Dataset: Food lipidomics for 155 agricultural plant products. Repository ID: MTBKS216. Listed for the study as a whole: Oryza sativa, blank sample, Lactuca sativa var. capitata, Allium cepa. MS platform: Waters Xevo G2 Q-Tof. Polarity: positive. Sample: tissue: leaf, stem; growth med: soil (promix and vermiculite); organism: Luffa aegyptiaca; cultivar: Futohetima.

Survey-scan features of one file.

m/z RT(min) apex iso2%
128.107 10.46 1.1e3 -
963.925 10.46 3.4e2 -
111.114 10.46 3.0e2 -
427.387 10.47 4.2e2 -
165.139 10.47 6.2e2 -
207.155 10.47 4.8e2 -
886.845 10.48 1.6e3 -
893.540 10.48 1.0e3 -
961.882 10.48 4.3e2 -
142.119 10.48 3.5e2 -
712.495 10.48 6.9e2 -
142.124 10.48 5.6e2 -
171.139 10.48 4.0e2 -
149.023 10.49 1.1e3 -
928.890 10.49 6.7e2 -
986.912 10.49 5.1e2 -
149.926 10.49 1.2e3 -
871.564 10.49 1.0e3 -
688.492 10.50 1.1e3 -
710.475 10.50 3.7e2 -
713.473 10.50 3.0e2 -
183.149 10.50 1.0e3 -
872.573 10.50 6.6e2 -
121.122 10.50 3.6e2 -
949.900 10.50 3.0e2 -
886.834 10.51 1.4e3 -
887.861 10.51 6.2e2 -
691.510 10.51 4.4e2 -
217.107 10.51 3.1e2 -
150.028 10.51 3.0e2 -
139.124 10.51 6.1e2 -
922.899 10.51 4.1e2 -
158.150 10.51 3.9e2 -
695.471 10.51 3.8e2 -
987.939 10.51 3.0e2 -
871.577 10.53 1.2e3 -
167.033 10.53 5.9e2 -
824.754 10.53 4.9e2 -
850.784 10.53 3.2e2 -
872.583 10.54 8.7e2 -
279.165 10.54 5.8e2 -
128.102 10.54 4.7e2 -
923.863 10.54 3.1e2 -
190.961 10.54 5.4e2 -
149.020 10.55 5.7e2 -
810.743 10.55 4.1e2 -
450.359 10.55 3.2e2 -
147.931 10.55 1.2e3 -
171.152 10.56 8.0e2 -
894.549 10.56 5.3e2 -
125.111 10.56 4.3e2 -
190.956 10.57 9.1e2 -
155.118 10.57 7.8e2 -
142.121 10.57 3.9e2 -
756.556 10.57 3.9e2 -
922.884 10.57 3.6e2 -
872.574 10.58 8.1e2 -
301.217 10.58 4.4e2 -
156.138 10.58 4.2e2 -
714.508 10.58 5.9e2 -
251.191 10.58 3.9e2 -
427.376 10.58 5.5e2 -
279.157 10.58 4.8e2 -
536.435 10.59 8.6e2 -
149.025 10.59 8.5e2 -
872.555 10.59 4.6e2 -
241.204 10.59 3.1e2 -
171.147 10.59 5.3e2 -
690.515 10.59 3.8e2 -
780.563 10.59 3.6e2 -
986.915 10.59 3.4e2 -
782.557 10.59 3.2e2 -
392.281 10.60 6.1e2 -
893.535 10.61 7.5e2 -
190.960 10.61 5.6e2 -
872.589 10.62 7.6e2 -
171.105 10.62 3.8e2 -
149.021 10.62 1.0e3 -
1012.928 10.62 3.6e2 -
893.549 10.63 7.2e2 -
158.150 10.63 3.7e2 -
190.957 10.63 8.2e2 -
149.027 10.63 7.1e2 -
688.496 10.63 6.6e2 -
409.384 10.63 4.4e2 -
279.159 10.65 3.9e2 -
410.385 10.65 3.2e2 -
114.091 10.65 8.6e2 -
536.446 10.65 5.1e2 -
392.289 10.65 5.5e2 -
137.110 10.65 3.6e2 -
338.338 10.65 3.3e2 -
142.122 10.66 5.6e2 -
301.215 10.66 5.4e2 -
893.538 10.67 9.3e2 -
155.116 10.67 6.4e2 -
871.586 10.67 7.5e2 -
207.162 10.68 5.1e2 -
689.487 10.68 4.1e2 -
156.139 10.68 4.9e2 -
450.362 10.68 4.6e2 -
872.576 10.69 7.8e2 -
409.384 10.69 6.7e2 -
894.546 10.69 6.6e2 -
712.497 10.69 4.9e2 -
912.876 10.69 4.8e2 -
151.122 10.69 6.3e2 -
183.153 10.69 4.7e2 -
167.031 10.69 3.1e2 -
118.087 10.70 3.4e2 -
241.206 10.70 3.4e2 -
778.547 10.70 3.1e2 -
872.584 10.70 6.6e2 -
169.125 10.70 5.5e2 -
913.875 10.70 5.5e2 -
936.916 10.70 4.7e2 -
695.462 10.70 3.6e2 -
758.563 10.71 3.3e2 -
536.437 10.72 9.0e2 -
199.168 10.72 3.8e2 -
759.564 10.72 6.9e2 -
149.029 10.72 3.4e2 -
419.304 10.73 5.7e2 -
716.524 10.74 6.1e2 -
129.104 10.74 5.9e2 -
427.377 10.74 4.2e2 -
688.514 10.74 3.4e2 -
125.104 10.75 5.4e2 -
427.368 10.75 5.4e2 -
391.280 10.75 1.6e3 -
188.958 10.75 9.2e2 -
871.573 10.75 1.1e3 40
690.500 10.75 5.0e2 -
207.158 10.75 5.0e2 -
963.912 10.75 4.5e2 -
139.042 10.75 3.2e2 -
1128.059 10.76 7.3e2 -
301.211 10.76 4.5e2 -
895.524 10.76 3.6e2 -
690.513 10.76 5.8e2 -
1127.066 10.77 7.4e2 -
137.109 10.78 5.1e2 -
978.884 10.78 4.7e2 -
392.283 10.78 5.7e2 -
871.558 10.78 7.1e2 -
207.155 10.78 5.7e2 -
156.138 10.79 5.5e2 -
111.092 10.79 1.3e3 -
125.108 10.79 6.2e2 -
207.160 10.79 4.8e2 -
279.163 10.79 3.3e2 -
537.437 10.80 4.6e2 -
936.889 10.80 4.4e2 -
151.119 10.81 5.1e2 -
158.152 10.81 3.7e2 -
170.130 10.82 1.3e3 -
183.148 10.82 7.9e2 -
710.481 10.82 4.1e2 -
206.155 10.82 3.4e2 -
450.361 10.82 3.4e2 -
188.959 10.82 1.0e3 -
895.549 10.82 3.2e2 -
872.579 10.82 1.2e3 -
301.216 10.82 4.2e2 -
450.353 10.82 3.9e2 -
690.483 10.83 4.1e2 -
198.166 10.83 3.6e2 -
907.534 10.83 3.0e2 -
908.508 10.84 3.6e2 -
893.540 10.85 7.6e2 -
241.203 10.85 5.4e2 -
963.907 10.85 4.7e2 -
712.481 10.85 3.6e2 -
155.117 10.85 7.0e2 -
151.127 10.86 4.7e2 -
129.103 10.86 4.4e2 -
149.023 10.86 1.4e3 -
171.150 10.86 7.3e2 -
712.499 10.86 5.3e2 -
871.586 10.86 1.3e3 -
663.613 10.86 3.3e2 -
871.569 10.87 1.1e3 -
188.953 10.87 9.8e2 -
894.540 10.87 5.0e2 -
536.429 10.88 7.0e2 -
149.930 10.88 1.1e3 -
190.956 10.89 1.1e3 -
151.120 10.89 6.8e2 -
450.365 10.89 3.5e2 -
248.159 10.89 3.1e2 -
427.374 10.89 4.0e2 -
167.038 10.89 3.6e2 -
689.499 10.90 5.2e2 -
756.546 10.90 4.0e2 -
199.169 10.90 5.2e2 -
712.510 10.90 3.2e2 -
392.286 10.90 7.3e2 -
137.106 10.90 3.5e2 -
988.919 10.91 6.1e2 -
710.478 10.91 3.1e2 -
871.582 10.91 9.7e2 -
688.492 10.91 9.3e2 -
188.958 10.91 8.5e2 -
129.106 10.91 4.3e2 -
167.030 10.91 4.2e2 -
156.141 10.91 3.9e2 -
301.212 10.91 3.6e2 -
171.151 10.92 7.1e2 -
149.930 10.92 1.1e3 -
149.017 10.92 8.8e2 -
892.520 10.93 5.8e2 -
183.154 10.93 6.7e2 -
392.293 10.93 4.4e2 -
756.553 10.93 3.7e2 -
780.548 10.93 3.3e2 -
536.437 10.93 5.5e2 -
338.341 10.93 3.8e2 -
156.137 10.93 3.8e2 -
139.123 10.94 6.3e2 -
690.502 10.94 5.2e2 -
852.809 10.94 3.3e2 -
190.955 10.95 8.5e2 -
199.174 10.95 4.4e2 -
1044.949 10.95 4.0e2 -
128.107 10.95 1.0e3 -
125.106 10.95 7.5e2 -
427.381 10.95 4.5e2 -
149.022 10.96 1.2e3 -
142.122 10.96 4.5e2 -
156.138 10.96 3.4e2 -
114.091 10.97 8.2e2 -
988.932 10.97 6.0e2 -
450.359 10.97 4.8e2 -
950.900 10.97 4.0e2 -
139.121 10.97 6.5e2 -
137.107 10.97 4.1e2 -
170.129 10.97 1.4e3 -
183.149 10.97 8.7e2 -
198.158 10.97 5.6e2 -
716.519 10.98 3.1e2 -
207.156 10.98 6.6e2 -
915.892 10.98 5.3e2 -
894.552 10.99 5.1e2 -
693.438 10.99 3.1e2 -
955.912 10.99 3.3e2 -
714.495 10.99 3.1e2 -
128.107 11.00 6.4e2 -
914.869 11.00 1.3e3 -
149.930 11.00 1.1e3 -
188.957 11.00 1.0e3 -
171.146 11.00 7.3e2 -
689.477 11.00 4.0e2 -
895.537 11.01 4.5e2 -
690.492 11.01 4.2e2 -
916.879 11.01 5.7e2 -
167.037 11.01 3.1e2 -
147.932 11.01 9.6e2 -
537.441 11.01 3.4e2 -
893.544 11.02 8.8e2 -
872.583 11.02 7.3e2 -
219.174 11.02 5.2e2 -
450.357 11.02 4.0e2 -
199.166 11.02 3.5e2 -
301.217 11.02 5.4e2 -
128.105 11.03 1.0e3 -
712.479 11.03 4.1e2 -
688.492 11.03 7.6e2 -
690.510 11.03 7.2e2 -
893.532 11.03 4.8e2 -
392.277 11.03 3.5e2 -
151.121 11.04 6.2e2 -
914.849 11.04 6.1e2 -
171.151 11.04 5.9e2 -
693.448 11.04 4.5e2 -
712.493 11.04 3.2e2 -
190.958 11.04 7.8e2 -
1247.070 11.04 4.7e2 -
147.929 11.05 8.7e2 -
895.553 11.05 3.2e2 -
689.501 11.06 3.4e2 -
537.434 11.06 3.6e2 -
671.478 11.06 3.0e2 -
391.284 11.07 1.6e3 -
147.933 11.07 1.2e3 -
872.567 11.07 7.1e2 -
171.146 11.07 5.4e2 -
409.379 11.07 3.3e2 -
251.194 11.07 3.1e2 -
712.507 11.08 3.6e2 -
141.096 11.08 5.4e2 -
759.566 11.08 5.3e2 -
156.114 11.08 4.6e2 -
693.454 11.08 3.7e2 -
663.609 11.08 3.5e2 -
156.135 11.08 4.1e2 -
142.127 11.08 3.4e2 -
758.575 11.09 6.1e2 -
894.536 11.09 4.4e2 -
167.033 11.09 3.1e2 -
690.489 11.09 5.1e2 -
301.211 11.09 4.6e2 -
199.174 11.09 4.0e2 -
428.375 11.10 3.8e2 -
671.463 11.10 3.1e2 -
693.441 11.11 4.4e2 -
327.081 11.11 3.6e2 -
1248.065 11.11 3.1e2 -
301.216 11.12 3.6e2 -
573.496 11.12 3.8e2 -
892.549 11.12 3.3e2 -
537.447 11.12 3.0e2 -
894.552 11.13 1.6e3 -
149.934 11.13 9.5e2 -
908.527 11.13 6.8e2 -
907.529 11.13 5.5e2 -
712.490 11.13 4.0e2 -
893.533 11.13 7.9e2 -
536.435 11.13 6.1e2 -
139.126 11.13 5.1e2 -
872.582 11.14 1.0e3 -
427.381 11.14 5.9e2 -
251.188 11.14 4.4e2 -
207.162 11.14 4.2e2 -
129.103 11.14 3.9e2 -
190.960 11.14 6.9e2 -
167.034 11.14 3.9e2 -
183.148 11.15 6.7e2 -
451.361 11.15 3.5e2 -
125.107 11.15 5.7e2 -
872.566 11.16 6.9e2 -
964.923 11.16 4.2e2 -
142.122 11.16 3.9e2 -
139.122 11.16 5.8e2 -
199.174 11.16 3.6e2 -
338.341 11.16 3.6e2 -
241.203 11.16 3.5e2 -
696.459 11.17 4.0e2 -
188.956 11.17 6.6e2 -
128.107 11.18 1.1e3 -
690.509 11.18 5.7e2 -
155.119 11.18 5.3e2 -
188.958 11.19 7.5e2 -
118.087 11.20 6.2e2 -
190.957 11.20 9.9e2 -
199.169 11.20 4.4e2 -
714.505 11.21 5.0e2 -
893.535 11.21 4.6e2 -
690.496 11.21 3.5e2 -
995.946 11.21 3.4e2 -
155.116 11.21 8.1e2 -
301.218 11.21 5.1e2 -
142.120 11.21 4.6e2 -
536.440 11.21 4.3e2 -
207.159 11.21 4.1e2 -
170.129 11.22 1.4e3 -
170.153 11.22 4.3e2 -
892.537 11.22 7.2e2 -
450.357 11.22 5.1e2 -
871.560 11.23 9.0e2 -
450.348 11.23 4.4e2 -
125.107 11.23 6.8e2 -
392.283 11.23 6.6e2 -
199.176 11.23 4.1e2 -
171.154 11.24 4.4e2 -
156.137 11.24 3.5e2 -
190.961 11.25 6.8e2 -
171.147 11.25 8.0e2 -
111.086 11.25 4.9e2 -
188.961 11.25 6.4e2 -
427.380 11.25 5.8e2 -
690.485 11.26 4.0e2 -
237.113 11.27 5.0e2 -
301.211 11.27 3.8e2 -
712.486 11.27 6.3e2 -
170.125 11.28 7.4e2 -
170.133 11.28 7.2e2 -
536.434 11.28 6.1e2 -
199.170 11.28 3.7e2 -
207.158 11.28 3.6e2 -
183.150 11.28 9.7e2 -
167.035 11.28 4.1e2 -
690.510 11.28 4.3e2 -
279.160 11.28 3.3e2 -
714.507 11.29 3.8e2 -
965.909 11.29 5.3e2 -
894.553 11.29 4.4e2 -
137.100 11.30 7.3e2 -
129.109 11.30 3.4e2 -
114.091 11.31 7.5e2 -
688.495 11.31 8.3e2 -
758.571 11.31 3.4e2 -
190.957 11.32 7.2e2 -
756.541 11.32 3.9e2 -
690.510 11.32 4.7e2 -
167.034 11.32 3.5e2 -
1245.054 11.33 9.0e2 -
1321.142 11.33 5.2e2 -
872.582 11.33 1.2e3 -
155.115 11.33 5.8e2 -
139.127 11.33 4.6e2 -
